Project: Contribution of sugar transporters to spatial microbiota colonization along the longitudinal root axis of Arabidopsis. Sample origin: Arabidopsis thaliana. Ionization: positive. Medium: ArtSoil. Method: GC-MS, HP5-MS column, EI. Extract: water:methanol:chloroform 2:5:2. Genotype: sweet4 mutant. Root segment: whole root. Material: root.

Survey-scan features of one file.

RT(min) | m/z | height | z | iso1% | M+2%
5.12 | 89.0 | 9.8e3 | - | - | -
5.12 | 119.0 | 6.7e3 | - | - | -
5.13 | 160.0 | 4.8e3 | - | - | -
5.13 | 116.0 | 4.1e3 | - | - | -
5.13 | 87.0 | 4.0e3 | - | - | -
5.13 | 144.0 | 3.1e3 | - | - | -
5.14 | 114.0 | 2.3e3 | - | - | -
5.14 | 100.0 | 1.2e4 | - | - | -
5.14 | 99.0 | 9.4e3 | - | - | -
5.14 | 157.1 | 7.7e3 | - | - | -
5.14 | 156.0 | 4.0e3 | - | - | -
5.14 | 64.0 | 1.8e4 | - | - | -
5.14 | 141.0 | 7.5e3 | - | - | -
5.14 | 111.0 | 5.7e3 | - | - | -
5.14 | 142.0 | 2.1e3 | - | - | -
5.14 | 158.0 | 2.0e3 | - | - | -
5.15 | 102.0 | 3.7e3 | - | - | -
5.15 | 139.0 | 3.5e3 | - | - | -
5.15 | 129.0 | 2.4e3 | - | - | -
5.15 | 115.0 | 5.4e3 | - | - | -
5.15 | 96.1 | 3.7e3 | - | - | -
5.15 | 109.0 | 3.6e3 | - | - | -
5.15 | 122.9 | 2.4e3 | - | - | -
5.15 | 162.0 | 1.6e4 | - | - | -
5.15 | 166.0 | 1.5e4 | 1 | 14 | 6
5.15 | 94.6 | 1.5e4 | - | - | -
5.15 | 137.0 | 1.5e4 | - | - | -
5.15 | 133.0 | 1.5e4 | - | - | -
5.15 | 138.0 | 1.4e4 | - | - | -
5.15 | 208.0 | 1.1e4 | 1 | 24 | 11
5.15 | 88.0 | 1.0e4 | - | - | -
5.15 | 132.0 | 9.7e3 | - | - | -
5.15 | 81.0 | 8.5e3 | - | - | -
5.15 | 121.0 | 5.0e3 | 1 | 17 | -
5.15 | 98.1 | 4.3e3 | - | - | -
5.17 | 97.0 | 2.8e3 | - | - | -
5.19 | 89.0 | 9.6e3 | - | - | -
5.19 | 159.0 | 4.4e3 | - | - | -
5.20 | 221.1 | 2.6e3 | - | - | -
5.21 | 142.1 | 2.0e3 | - | - | -
5.25 | 173.0 | 3.2e3 | - | - | -
5.26 | 133.0 | 1.6e4 | - | - | -
5.27 | 178.0 | 2.4e3 | - | - | -
5.27 | 191.0 | 1.2e4 | 1 | 17 | -
5.27 | 106.0 | 5.8e3 | - | - | -
5.27 | 105.0 | 5.5e3 | - | - | -
5.28 | 99.0 | 2.4e3 | - | - | -
5.31 | 205.0 | 3.3e3 | - | - | -
5.32 | 204.1 | 1.2e4 | - | - | -
5.32 | 189.0 | 6.6e3 | 1 | 20 | -
5.32 | 159.0 | 1.0e4 | - | - | -
5.33 | 129.0 | 1.9e3 | - | - | -
5.33 | 220.0 | 2.9e3 | - | - | -
5.33 | 160.0 | 2.1e3 | - | - | -
5.34 | 112.0 | 6.6e3 | - | - | -
5.34 | 97.0 | 6.1e3 | - | - | -
5.34 | 62.0 | 2.7e3 | - | - | -
5.34 | 91.0 | 1.6e4 | - | - | -
5.34 | 90.0 | 1.4e4 | - | - | -
5.34 | 100.0 | 8.9e3 | - | - | -
5.34 | 198.0 | 5.0e3 | - | - | -
5.34 | 116.0 | 5.0e3 | - | - | -
5.34 | 92.0 | 4.6e3 | - | - | -
5.34 | 228.1 | 2.5e3 | - | - | -
5.36 | 81.0 | 1.6e4 | - | - | -
5.36 | 119.1 | 1.3e4 | - | - | -
5.36 | 104.0 | 1.2e4 | - | - | -
5.36 | 123.0 | 1.0e4 | - | - | -
5.36 | 125.0 | 8.7e3 | - | - | -
5.36 | 156.0 | 8.2e3 | - | - | -
5.36 | 137.0 | 7.0e3 | - | - | -
5.36 | 61.0 | 6.2e3 | - | - | -
5.36 | 96.0 | 5.7e3 | - | - | -
5.36 | 83.0 | 2.6e3 | - | - | -
5.37 | 157.0 | 1.3e4 | - | - | -
5.37 | 177.1 | 1.0e4 | 1 | 17 | -
5.37 | 105.0 | 5.6e3 | - | - | -
5.37 | 87.0 | 5.3e3 | - | - | -
5.37 | 124.0 | 3.7e3 | - | - | -
5.37 | 102.0 | 3.0e3 | - | - | -
5.37 | 181.0 | 3.0e3 | - | - | -
5.37 | 217.0 | 2.4e3 | - | - | -
5.37 | 111.0 | 2.2e3 | - | - | -
5.38 | 66.8 | 3.5e3 | - | - | -
5.38 | 101.0 | 4.9e3 | - | - | -
5.38 | 115.0 | 4.3e3 | - | - | -
5.38 | 228.0 | 2.1e3 | - | - | -
5.39 | 133.0 | 1.5e4 | - | - | -
5.39 | 117.0 | 6.1e3 | - | - | -
5.40 | 251.0 | 4.3e3 | 1 | 28 | 15
5.40 | 207.0 | 1.4e4 | 1 | 24 | 16
5.40 | 265.0 | 1.3e4 | 1 | 28 | 21
5.40 | 175.0 | 8.2e3 | 1 | 20 | -
5.40 | 249.0 | 7.4e3 | 1 | 24 | -
5.40 | 205.0 | 1.1e4 | - | - | -
5.40 | 262.1 | 6.5e3 | - | - | -
5.40 | 189.0 | 5.0e3 | - | - | -
5.40 | 206.0 | 2.9e3 | - | - | -
5.40 | 159.1 | 7.3e3 | - | - | -
5.42 | 140.0 | 2.8e3 | - | - | -
5.42 | 160.0 | 6.9e3 | - | - | -
5.45 | 146.1 | 4.6e3 | - | - | -
5.46 | 126.0 | 1.4e4 | - | - | -
5.46 | 216.0 | 1.1e4 | - | - | -
5.46 | 93.0 | 5.9e3 | - | - | -
5.46 | 61.0 | 5.6e3 | - | - | -
5.47 | 132.0 | 1.6e4 | - | - | -
5.47 | 89.0 | 5.8e3 | - | - | -
5.50 | 84.1 | 8.3e3 | - | - | -
5.50 | 142.1 | 6.6e3 | - | - | -
5.50 | 112.1 | 2.6e3 | - | - | -
5.51 | 99.1 | 6.2e3 | - | - | -
5.51 | 98.1 | 5.1e3 | - | - | -
5.51 | 121.0 | 2.2e3 | - | - | -
5.52 | 235.1 | 3.7e3 | - | - | -
5.52 | 155.0 | 1.4e4 | 1 | 18 | 7
5.52 | 81.0 | 1.1e4 | - | - | -
5.52 | 170.0 | 3.6e3 | 1 | 22 | -
5.52 | 111.0 | 2.4e3 | - | - | -
5.54 | 117.0 | 9.3e3 | - | - | -
5.55 | 89.0 | 8.4e3 | - | - | -
5.56 | 67.0 | 2.0e3 | - | - | -
5.57 | 207.0 | 8.4e3 | 1 | 20 | 14
5.58 | 251.0 | 2.2e3 | - | - | -
5.58 | 128.0 | 8.2e3 | - | - | -
5.63 | 129.0 | 2.8e3 | - | - | -
5.63 | 265.0 | 3.4e3 | 1 | 27 | -
5.63 | 248.9 | 2.8e3 | 1 | 23 | -
5.63 | 157.1 | 2.5e3 | 1 | 18 | -
5.65 | 83.1 | 3.5e3 | - | - | -
5.65 | 82.0 | 2.5e3 | - | - | -
5.66 | 85.1 | 1.4e4 | - | - | -
5.66 | 98.1 | 3.2e3 | - | - | -
5.66 | 84.1 | 8.8e3 | - | - | -
5.67 | 204.0 | 2.6e3 | - | - | -
5.68 | 104.0 | 1.2e4 | - | - | -
5.68 | 89.0 | 1.0e4 | - | - | -
5.68 | 119.0 | 7.5e3 | - | - | -
5.71 | 81.0 | 4.0e3 | - | - | -
5.71 | 84.1 | 4.7e3 | - | - | -
5.72 | 160.0 | 3.0e3 | - | - | -
5.74 | 208.0 | 2.0e3 | - | - | -
5.74 | 155.0 | 8.8e3 | - | - | -
5.74 | 133.0 | 8.5e3 | - | - | -
5.74 | 163.0 | 7.9e3 | 1 | 20 | 11
5.74 | 220.1 | 7.7e3 | 1 | 23 | 10
5.74 | 137.0 | 5.3e3 | - | - | -
5.74 | 212.0 | 4.7e3 | 1 | 21 | 8
5.75 | 70.1 | 1.3e4 | - | - | -
5.75 | 167.0 | 9.9e3 | 1 | 20 | 10
5.75 | 113.1 | 8.9e3 | - | - | -
5.75 | 112.1 | 6.4e3 | - | - | -
5.75 | 274.0 | 5.3e3 | 1 | 16 | 9
5.75 | 150.9 | 2.1e3 | - | - | -
5.75 | 156.1 | 2.0e3 | - | - | -
5.77 | 129.0 | 5.9e3 | - | - | -
5.79 | 99.1 | 6.1e3 | - | - | -
5.79 | 98.1 | 5.1e3 | - | - | -
5.79 | 83.0 | 2.5e3 | - | - | -
5.79 | 87.1 | 4.2e3 | - | - | -
5.82 | 146.1 | 3.4e3 | - | - | -
5.84 | 251.0 | 4.1e3 | - | - | -
5.84 | 98.0 | 2.8e3 | - | - | -
5.85 | 150.0 | 4.8e3 | - | - | -
5.86 | 136.0 | 7.5e3 | 1 | 13 | -
5.86 | 151.0 | 2.5e3 | - | - | -
5.86 | 175.1 | 9.9e3 | 1 | 19 | 7
5.86 | 160.0 | 3.1e3 | - | - | -
5.87 | 219.1 | 3.0e3 | 1 | 26 | -
5.90 | 179.0 | 2.5e3 | - | - | -
5.93 | 83.0 | 3.3e3 | - | - | -
5.94 | 122.0 | 1.1e4 | 1 | 14 | 13
5.94 | 136.0 | 9.2e3 | - | - | -
5.94 | 97.0 | 4.4e3 | - | - | -
5.94 | 197.0 | 3.0e3 | 1 | 23 | -
5.94 | 136.9 | 2.8e3 | - | - | -
5.94 | 93.0 | 2.7e3 | - | - | -
5.94 | 92.0 | 2.4e3 | - | - | -
5.94 | 95.0 | 1.9e3 | - | - | -
5.94 | 241.0 | 3.4e3 | 1 | 20 | -
5.94 | 120.0 | 3.2e3 | - | - | -
5.95 | 139.0 | 3.5e3 | - | - | -
5.95 | 180.0 | 2.6e3 | - | - | -
5.95 | 181.0 | 1.4e4 | 1 | 9 | -
5.95 | 112.1 | 5.7e3 | - | - | -
5.95 | 140.0 | 2.8e3 | - | - | -
5.95 | 96.0 | 2.6e3 | - | - | -
5.96 | 193.0 | 4.8e3 | 1 | 20 | 10
5.96 | 191.0 | 1.1e4 | 1 | 22 | -
5.96 | 279.1 | 7.5e3 | 1 | 24 | 30
5.96 | 189.0 | 4.2e3 | - | - | -
5.96 | 247.0 | 3.3e3 | - | - | -
5.96 | 263.0 | 3.0e3 | - | - | -
5.96 | 176.9 | 2.5e3 | - | - | -
5.97 | 265.0 | 2.1e3 | - | - | -
5.99 | 154.0 | 3.7e3 | - | - | -
5.99 | 113.1 | 4.8e3 | - | - | -
5.99 | 171.1 | 4.2e3 | 1 | 16 | -
5.99 | 87.0 | 3.8e3 | - | - | -
5.99 | 155.0 | 2.5e3 | - | - | -
5.99 | 115.0 | 3.4e3 | - | - | -
6.04 | 146.1 | 2.8e3 | - | - | -
6.09 | 115.0 | 2.8e3 | - | - | -
6.09 | 174.0 | 1.1e4 | 1 | 15 | -
6.09 | 89.0 | 2.4e3 | - | - | -
6.10 | 228.0 | 5.7e3 | - | - | -
6.10 | 97.0 | 4.6e3 | - | - | -
6.10 | 128.1 | 4.9e3 | - | - | -
6.10 | 95.0 | 2.2e3 | - | - | -
6.12 | 98.1 | 4.0e3 | - | - | -
6.13 | 166.0 | 3.1e3 | 1 | 19 | -
6.13 | 151.0 | 9.6e3 | 1 | 14 | 7
6.13 | 83.1 | 2.9e3 | - | - | -
6.13 | 84.1 | 1.3e4 | - | - | -
6.13 | 70.1 | 1.3e4 | - | - | -
6.13 | 113.1 | 1.0e4 | 1 | 14 | -
6.13 | 99.1 | 5.5e3 | - | - | -
6.14 | 146.0 | 2.4e3 | - | - | -
6.14 | 170.1 | 2.2e3 | - | - | -
6.16 | 112.1 | 5.0e3 | - | - | -
6.16 | 191.0 | 1.6e4 | 1 | 21 | -
6.16 | 174.1 | 8.8e3 | - | - | -
6.16 | 175.0 | 2.3e3 | - | - | -
6.16 | 205.0 | 1.9e3 | - | - | -
6.16 | 279.1 | 1.0e4 | - | - | -
6.16 | 189.0 | 6.5e3 | - | - | -
6.16 | 193.0 | 5.7e3 | 1 | 24 | 14
6.16 | 247.0 | 4.8e3 | 1 | 29 | -
6.16 | 263.0 | 4.0e3 | 1 | 25 | -
6.16 | 280.0 | 3.5e3 | - | - | -
6.16 | 176.9 | 3.4e3 | 1 | 23 | -
6.16 | 265.0 | 3.0e3 | - | - | -
6.16 | 281.0 | 2.6e3 | - | - | -
6.16 | 140.0 | 2.5e3 | - | - | -
6.16 | 202.9 | 2.1e3 | - | - | -
6.18 | 146.1 | 3.0e3 | - | - | -
6.18 | 187.1 | 3.6e3 | 1 | 21 | -
6.18 | 186.0 | 2.4e3 | - | - | -
6.18 | 185.0 | 6.2e3 | - | - | -
6.18 | 103.9 | 2.7e3 | - | - | -
6.18 | 256.0 | 2.3e3 | 1 | 17 | -
6.18 | 145.0 | 2.3e3 | - | - | -
6.19 | 99.1 | 2.4e3 | - | - | -
6.20 | 71.1 | 1.8e4 | - | - | -
6.20 | 85.1 | 1.4e4 | - | - | -
6.20 | 84.1 | 5.3e3 | - | - | -
6.20 | 113.1 | 4.0e3 | - | - | -
6.22 | 153.0 | 2.0e3 | - | - | -
6.22 | 219.1 | 1.7e4 | 1 | 20 | 13
6.22 | 133.0 | 1.6e4 | - | - | -
6.22 | 88.0 | 1.1e4 | - | - | -
6.22 | 101.0 | 4.3e3 | - | - | -
6.22 | 102.0 | 3.9e3 | - | - | -
6.22 | 115.0 | 3.2e3 | - | - | -
6.22 | 155.0 | 2.4e3 | - | - | -
6.22 | 203.0 | 2.1e3 | - | - | -
6.22 | 234.0 | 2.0e3 | 1 | 25 | -
6.22 | 129.0 | 4.0e3 | - | - | -
6.22 | 88.9 | 3.3e3 | - | - | -
6.27 | 285.0 | 3.0e3 | 1 | 22 | 11
6.28 | 174.0 | 8.2e3 | - | - | -
6.28 | 221.0 | 3.2e3 | 1 | 25 | 14
6.30 | 251.0 | 2.6e3 | - | - | -
6.30 | 197.0 | 2.4e3 | - | - | -
6.31 | 129.0 | 3.7e3 | - | - | -
6.31 | 146.1 | 2.7e3 | - | - | -
6.32 | 117.0 | 1.2e4 | - | - | -
6.32 | 132.0 | 6.3e3 | - | - | -
6.32 | 145.0 | 2.2e3 | - | - | -
6.35 | 105.0 | 5.0e3 | - | - | -
6.37 | 66.0 | 1.2e4 | - | - | -
6.37 | 177.1 | 1.4e4 | 1 | 22 | 12
6.37 | 205.1 | 1.3e4 | 1 | 21 | -
6.37 | 133.0 | 8.7e3 | - | - | -
6.37 | 161.1 | 5.7e3 | - | - | -
6.38 | 207.0 | 1.2e4 | 1 | 23 | 24
6.38 | 237.0 | 3.5e3 | - | - | -
6.38 | 191.0 | 2.6e3 | - | - | -
6.38 | 281.0 | 4.8e3 | 1 | 23 | 13
6.38 | 193.0 | 3.5e3 | 1 | 24 | 15
6.39 | 146.1 | 2.3e3 | - | - | -
6.43 | 173.1 | 3.5e3 | 1 | 16 | -
6.45 | 129.0 | 3.3e3 | - | - | -
6.45 | 144.0 | 3.8e3 | - | - | -
6.46 | 160.1 | 5.7e3 | 1 | 15 | -
6.46 | 117.0 | 5.3e3 | - | - | -
6.46 | 83.0 | 3.6e3 | - | - | -
6.46 | 201.1 | 1.1e4 | 1 | 14 | 7
6.46 | 145.0 | 6.8e3 | - | - | -
6.46 | 98.1 | 3.4e3 | - | - | -
6.46 | 146.1 | 2.9e3 | - | - | -
6.51 | 154.0 | 4.7e3 | - | - | -
6.52 | 170.0 | 8.6e3 | 1 | 11 | 6
6.52 | 119.9 | 2.8e3 | - | - | -
6.52 | 191.0 | 2.2e3 | - | - | -
6.53 | 217.0 | 7.2e3 | 1 | 20 | 12
6.53 | 102.0 | 2.9e3 | - | - | -
6.55 | 146.1 | 2.4e3 | - | - | -
6.57 | 154.0 | 1.4e4 | - | - | -
6.57 | 117.0 | 4.4e3 | - | - | -
6.57 | 155.1 | 3.5e3 | - | - | -
6.57 | 173.0 | 3.5e3 | - | - | -
6.62 | 187.1 | 6.2e3 | 1 | 16 | -
6.62 | 198.0 | 3.1e3 | - | - | -
6.62 | 115.1 | 5.9e3 | - | - | -
6.62 | 280.0 | 2.0e3 | - | - | -
6.62 | 145.0 | 1.2e4 | - | - | -
6.62 | 117.0 | 1.1e4 | - | - | -
6.62 | 159.1 | 1.0e4 | - | - | -
6.62 | 129.0 | 7.6e3 | - | - | -
6.62 | 160.0 | 4.3e3 | - | - | -
6.62 | 111.0 | 4.2e3 | - | - | -
6.62 | 109.1 | 4.2e3 | - | - | -
6.62 | 146.0 | 3.4e3 | - | - | -
6.63 | 113.1 | 1.1e4 | 1 | 15 | -
6.63 | 70.0 | 1.1e4 | - | - | -
6.63 | 143.0 | 5.6e3 | - | - | -
6.63 | 173.1 | 3.4e3 | 1 | 22 | -
6.63 | 112.1 | 3.1e3 | - | - | -
6.63 | 67.0 | 3.0e3 | - | - | -
6.63 | 98.1 | 2.8e3 | - | - | -
6.63 | 95.0 | 2.0e3 | - | - | -
6.63 | 85.1 | 1.8e4 | - | - | -
6.63 | 84.1 | 9.3e3 | - | - | -
6.63 | 99.1 | 3.6e3 | - | - | -
6.65 | 136.0 | 1.2e4 | 1 | 10 | -
6.67 | 151.0 | 6.5e3 | - | - | -
6.67 | 244.0 | 1.4e4 | 1 | 15 | 7
6.67 | 89.0 | 3.6e3 | - | - | -
6.67 | 152.0 | 3.1e3 | - | - | -
6.67 | 61.0 | 2.4e3 | - | - | -
6.67 | 83.0 | 2.3e3 | - | - | -
6.67 | 274.0 | 2.3e3 | 1 | 25 | -
6.68 | 112.1 | 3.5e3 | - | - | -
6.68 | 146.0 | 2.4e3 | - | - | -
6.69 | 94.0 | 2.5e3 | - | - | -
6.69 | 71.1 | 1.1e4 | - | - | -
6.69 | 85.1 | 6.4e3 | - | - | -
6.69 | 218.1 | 5.8e3 | - | - | -
6.69 | 100.0 | 5.6e3 | - | - | -
6.69 | 84.1 | 3.4e3 | - | - | -
6.69 | 191.0 | 2.9e3 | - | - | -
6.69 | 128.0 | 2.7e3 | - | - | -
6.69 | 113.1 | 2.5e3 | - | - | -
6.69 | 119.0 | 2.0e3 | - | - | -
6.70 | 190.1 | 9.0e3 | - | - | -
6.70 | 101.0 | 2.0e3 | - | - | -
6.70 | 204.0 | 4.8e3 | 1 | 20 | -
6.75 | 218.1 | 2.1e3 | - | - | -
6.75 | 217.0 | 2.8e3 | - | - | -
6.79 | 155.0 | 3.4e3 | - | - | -
6.86 | 88.0 | 5.0e3 | - | - | -
6.86 | 240.0 | 1.3e4 | 1 | 17 | 10
6.86 | 225.0 | 1.2e4 | 1 | 23 | 14
6.86 | 155.0 | 1.2e4 | 1 | 16 | 11
6.86 | 332.1 | 7.9e3 | 1 | 24 | 19
6.86 | 278.1 | 6.8e3 | 1 | 26 | 14
6.86 | 221.1 | 6.5e3 | 1 | 24 | 15
6.86 | 205.0 | 5.4e3 | 1 | 25 | -
6.86 | 151.0 | 2.6e3 | - | - | -
6.86 | 209.0 | 1.9e3 | 1 | 24 | 29
6.87 | 105.0 | 7.0e3 | - | - | -
6.87 | 103.0 | 8.8e3 | - | - | -
6.87 | 204.1 | 5.0e3 | - | - | -
6.87 | 176.0 | 3.2e3 | - | - | -
6.87 | 104.0 | 2.9e3 | - | - | -
6.87 | 108.0 | 3.8e3 | - | - | -
6.87 | 113.0 | 2.1e3 | - | - | -
6.88 | 126.1 | 1.4e4 | - | - | -
6.88 | 96.1 | 1.1e4 | - | - | -
6.88 | 81.1 | 9.6e3 | - | - | -
6.88 | 67.0 | 8.6e3 | - | - | -
6.88 | 123.1 | 7.4e3 | - | - | -
6.88 | 94.0 | 6.5e3 | - | - | -
6.88 | 68.1 | 5.0e3 | - | - | -
6.88 | 93.0 | 4.5e3 | - | - | -
6.88 | 70.0 | 4.4e3 | - | - | -
6.88 | 101.0 | 3.5e3 | - | - | -
6.88 | 121.1 | 3.4e3 | - | - | -
6.88 | 114.0 | 2.6e3 | - | - | -
6.88 | 82.1 | 1.5e4 | - | - | -
6.88 | 139.1 | 1.5e4 | - | - | -
6.88 | 124.1 | 1.1e4 | 1 | 15 | -
6.88 | 122.1 | 1.1e4 | - | - | -
6.88 | 95.1 | 9.2e3 | - | - | -
6.88 | 138.1 | 8.8e3 | - | - | -
6.88 | 141.1 | 8.1e3 | - | - | -
6.88 | 80.0 | 6.5e3 | - | - | -
6.88 | 111.1 | 4.8e3 | - | - | -
6.88 | 112.0 | 4.4e3 | - | - | -
6.88 | 140.1 | 3.1e3 | - | - | -
6.88 | 109.1 | 2.2e3 | - | - | -
6.88 | 65.0 | 2.0e3 | - | - | -
6.91 | 248.9 | 3.5e3 | 1 | 27 | -
6.91 | 193.0 | 2.8e3 | 1 | 22 | 17
6.92 | 325.1 | 1.3e4 | 1 | 30 | 18
6.92 | 207.0 | 7.4e3 | 1 | 25 | 21
6.92 | 265.0 | 5.4e3 | 1 | 24 | -
6.92 | 191.0 | 2.6e3 | - | - | -
6.93 | 228.1 | 1.5e4 | 1 | 16 | 7
